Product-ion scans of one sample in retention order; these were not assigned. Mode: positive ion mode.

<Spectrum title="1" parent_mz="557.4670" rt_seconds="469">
<mz>119.0946 133.0925 147.1234 221.1591 250.2594 257.1212 301.2202 321.2779 325.0562 445.2956 456.1892 471.3418 520.4677 538.4205</mz>
<relInt>44 38 92 54 58 50 100 77 42 40 56 50 40 69</relInt>
</Spectrum>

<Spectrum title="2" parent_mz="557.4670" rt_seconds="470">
<mz>133.0872 149.0979 161.0939 161.1309 165.1267 191.1868 221.1587 301.2215 435.0615 456.1813 514.3000 517.2844 518.4550 543.4705</mz>
<relInt>52 100 39 55 46 63 46 69 48 57 35 33 54 43</relInt>
</Spectrum>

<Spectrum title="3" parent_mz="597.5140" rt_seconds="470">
<mz>73.0278 81.0682 135.1190 151.0773 192.0713 271.1708 317.2028 317.2569 323.2401 422.2361 486.3169 498.7987 541.3990 579.5641</mz>
<relInt>27 34 23 17 21 28 100 23 42 21 18 18 21 19</relInt>
</Spectrum>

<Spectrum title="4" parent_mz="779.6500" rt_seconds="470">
<mz>86.0943 184.0717 265.2711 337.2802 423.3031 495.3471 499.3717 501.3237 521.3475 578.5308 600.5562 619.5939 696.5309 736.4880</mz>
<relInt>15 100 22 28 15 17 25 35 22 18 31 15 21 19</relInt>
</Spectrum>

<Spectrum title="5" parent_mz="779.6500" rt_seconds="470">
<mz>184.0744 213.1104 227.1223 349.2365 360.2747 441.2279 480.3521 502.2519 515.2418 523.3593 618.5752 679.4806 722.4863 777.5467</mz>
<relInt>100 15 18 22 20 16 22 16 19 15 18 20 15 26</relInt>
</Spectrum>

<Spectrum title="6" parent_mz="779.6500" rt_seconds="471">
<mz>97.0990 102.1288 184.0599 184.0745 227.1517 228.1429 264.2639 341.2394 465.3058 524.3660 591.3129 600.5640 649.4813 736.9804</mz>
<relInt>53 36 47 100 47 49 41 83 39 49 37 61 43 69</relInt>
</Spectrum>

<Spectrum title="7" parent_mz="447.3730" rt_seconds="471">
<mz>107.0846 137.1349 139.0728 165.0944 166.0919 181.0860 187.0416 191.1113 219.1512 337.1962 361.1967 398.2490 430.3758 433.1828</mz>
<relInt>18 40 100 33 26 66 37 27 18 20 20 22 55 23</relInt>
</Spectrum>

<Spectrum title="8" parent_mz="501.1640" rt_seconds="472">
<mz>73.0338 133.1027 147.0750 167.1042 177.0969 183.1206 215.1362 221.0925 281.0504 281.0656 282.0558 326.9766 418.2675 464.3996</mz>
<relInt>40 40 46 42 88 35 100 44 87 78 37 50 52 42</relInt>
</Spectrum>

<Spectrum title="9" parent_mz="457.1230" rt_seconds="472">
<mz>133.0847 173.1028 229.1267 236.1586 249.1589 271.1926 285.0962 319.2088 339.3222 377.7889 416.0404 416.3630 418.9015 427.3438</mz>
<relInt>57 31 31 26 29 23 44 49 50 25 40 53 38 100</relInt>
</Spectrum>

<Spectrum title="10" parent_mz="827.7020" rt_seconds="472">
<mz>170.1895 197.1281 279.2192 301.2404 338.0391 368.2184 493.3578 494.3506 509.3974 511.3548 547.3583 613.4981 616.5040 655.4943</mz>
<relInt>91 43 64 100 57 46 66 57 46 59 50 66 71 88</relInt>
</Spectrum>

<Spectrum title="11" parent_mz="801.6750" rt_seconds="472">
<mz>184.0709 184.0823 310.1211 339.3051 355.0974 357.2805 363.2130 491.2934 522.3044 523.3254 546.3348 603.5118 632.4967 761.4711</mz>
<relInt>77 100 17 15 35 18 15 18 23 24 20 21 17 26</relInt>
</Spectrum>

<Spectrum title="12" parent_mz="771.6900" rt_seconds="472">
<mz>81.0686 83.0876 184.0768 239.2336 247.2451 279.2253 319.2152 383.2692 383.2856 391.2701 401.2988 577.5103 599.5204 729.4641</mz>
<relInt>25 26 26 34 41 26 56 39 100 26 40 38 27 68</relInt>
</Spectrum>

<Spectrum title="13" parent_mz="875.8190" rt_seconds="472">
<mz>95.0884 184.0720 283.2697 352.3056 449.3316 485.3598 513.3444 519.4141 551.3848 612.4816 669.4888 767.7606 767.8608 820.7252</mz>
<relInt>36 45 63 26 25 60 27 25 45 43 100 33 38 28</relInt>
</Spectrum>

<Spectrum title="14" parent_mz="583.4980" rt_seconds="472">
<mz>134.1108 303.2281 306.2797 307.2511 307.2809 308.2879 308.3069 309.0758 324.2880 325.2935 374.3525 471.3083 527.3615 528.3613</mz>
<relInt>4 9 100 2 11 2 1 2 22 2 3 10 2 2</relInt>
</Spectrum>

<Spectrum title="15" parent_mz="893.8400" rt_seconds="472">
<mz>149.1012 287.1675 471.3305 519.4136 537.4167 538.4453 611.4653 613.4910 615.4552 616.4648 629.4733 793.6158 793.6599 876.7057</mz>
<relInt>21 19 48 40 63 24 67 23 100 28 22 19 26 23</relInt>
</Spectrum>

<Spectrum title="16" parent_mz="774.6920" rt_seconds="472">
<mz>95.0897 109.1036 111.1247 247.2427 265.2525 266.2607 339.2885 349.2632 383.2812 384.2928 401.2847 477.3339 613.4897 742.5356</mz>
<relInt>36 50 29 24 100 25 66 29 79 22 58 19 21 25</relInt>
</Spectrum>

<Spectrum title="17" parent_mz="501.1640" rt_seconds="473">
<mz>147.0711 149.0510 227.0892 239.0098 281.0524 327.9640 332.3346 363.2039 408.3199 415.0230 416.0319 463.3721 487.2878 487.3957</mz>
<relInt>39 39 57 47 35 27 55 35 33 100 78 35 25 31</relInt>
</Spectrum>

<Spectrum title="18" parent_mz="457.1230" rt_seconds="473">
<mz>79.0529 85.0690 128.9766 181.0812 199.1436 251.0402 285.0937 309.2026 314.2737 339.1802 411.1555 412.1654 416.0284 427.3517</mz>
<relInt>42 69 28 56 100 44 85 40 35 37 33 31 35 58</relInt>
</Spectrum>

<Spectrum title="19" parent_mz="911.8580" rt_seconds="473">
<mz>321.2713 365.3177 393.4138 415.3566 435.3061 517.3589 538.4490 565.3542 599.5056 616.5098 629.4746 630.4718 633.4750 894.7437</mz>
<relInt>38 45 39 42 100 38 38 46 85 43 45 63 72 47</relInt>
</Spectrum>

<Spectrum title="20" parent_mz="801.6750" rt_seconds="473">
<mz>119.0835 147.1116 184.0747 185.0759 207.0349 281.1323 303.2141 457.3038 477.3140 521.2930 521.3111 523.3010 575.5231 789.3203</mz>
<relInt>19 34 100 16 19 25 26 16 19 21 39 32 25 82</relInt>
</Spectrum>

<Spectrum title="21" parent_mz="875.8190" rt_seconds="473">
<mz>85.1032 161.1395 215.1449 283.2496 337.2680 369.3167 495.3520 531.3591 594.4766 595.4791 597.4703 635.6557 859.7015 874.2800</mz>
<relInt>49 61 58 51 63 87 53 83 92 100 89 77 68 61</relInt>
</Spectrum>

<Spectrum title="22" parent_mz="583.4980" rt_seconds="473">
<mz>62.0632 197.1780 303.2246 303.2367 306.2777 307.2844 324.2889 326.3003 354.3435 471.3011 472.2911 527.3591 528.3578 568.5113</mz>
<relInt>3 2 8 3 100 5 24 5 2 12 4 7 3 9</relInt>
</Spectrum>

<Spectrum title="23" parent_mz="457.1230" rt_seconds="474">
<mz>213.0307 231.0190 251.0449 311.0907 314.2726 347.1856 363.1692 385.1632 397.3491 411.1556 411.1851 415.0309 417.3463 424.3360</mz>
<relInt>45 59 76 36 53 31 61 31 64 100 61 53 50 33</relInt>
</Spectrum>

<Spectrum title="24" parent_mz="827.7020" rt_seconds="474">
<mz>107.0866 169.1161 193.1565 213.1034 282.1295 319.1993 475.3253 493.3760 511.3532 531.3574 600.5093 639.4821 639.5085 664.5857</mz>
<relInt>44 30 32 100 37 36 99 29 27 33 59 43 50 32</relInt>
</Spectrum>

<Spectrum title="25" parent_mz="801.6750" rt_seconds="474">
<mz>74.0916 84.1034 173.1196 184.0651 265.2460 340.3013 505.3467 521.2953 523.3149 524.3401 613.4933 635.2858 782.5657 783.5027</mz>
<relInt>29 36 36 95 100 70 94 77 70 49 34 53 41 43</relInt>
</Spectrum>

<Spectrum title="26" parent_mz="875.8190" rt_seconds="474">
<mz>248.2409 316.2396 327.1934 332.3068 338.2784 519.3800 519.4122 537.4473 549.3917 575.5013 594.4597 597.5002 765.6534 785.7031</mz>
<relInt>51 28 27 64 30 100 22 42 31 22 27 25 29 26</relInt>
</Spectrum>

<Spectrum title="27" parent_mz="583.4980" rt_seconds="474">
<mz>245.2331 303.2241 306.2783 307.2717 308.2990 324.2892 471.2796 471.3028 472.3018 472.3294 473.3044 508.3466 527.3630 528.3666</mz>
<relInt>9 29 100 12 9 51 15 29 7 12 7 7 22 11</relInt>
</Spectrum>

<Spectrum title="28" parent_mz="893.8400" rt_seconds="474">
<mz>267.9791 333.2408 503.4046 537.4348 538.4341 611.4576 611.4841 613.4780 615.4669 629.4759 779.6179 780.6300 875.6758 875.7083</mz>
<relInt>36 29 25 40 25 55 26 28 100 31 35 28 50 28</relInt>
</Spectrum>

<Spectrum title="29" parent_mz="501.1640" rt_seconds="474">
<mz>89.0570 107.0518 147.0556 147.0661 150.0489 213.7975 221.0770 281.0597 319.1183 326.9567 342.0286 346.2542 461.3140 463.3346</mz>
<relInt>88 40 49 38 52 47 72 77 45 35 100 72 68 60</relInt>
</Spectrum>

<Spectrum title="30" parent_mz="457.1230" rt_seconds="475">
<mz>158.9902 175.1475 191.0673 218.2041 259.1057 285.0849 285.1001 311.1231 376.8167 385.1388 411.1650 412.1696 415.0404 415.3541</mz>
<relInt>29 28 20 23 26 100 96 22 31 31 31 26 21 25</relInt>
</Spectrum>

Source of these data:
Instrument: Xevo TQ MS
Run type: blank
Dataset: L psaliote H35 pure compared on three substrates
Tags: Hyperparasite fungi
Accession: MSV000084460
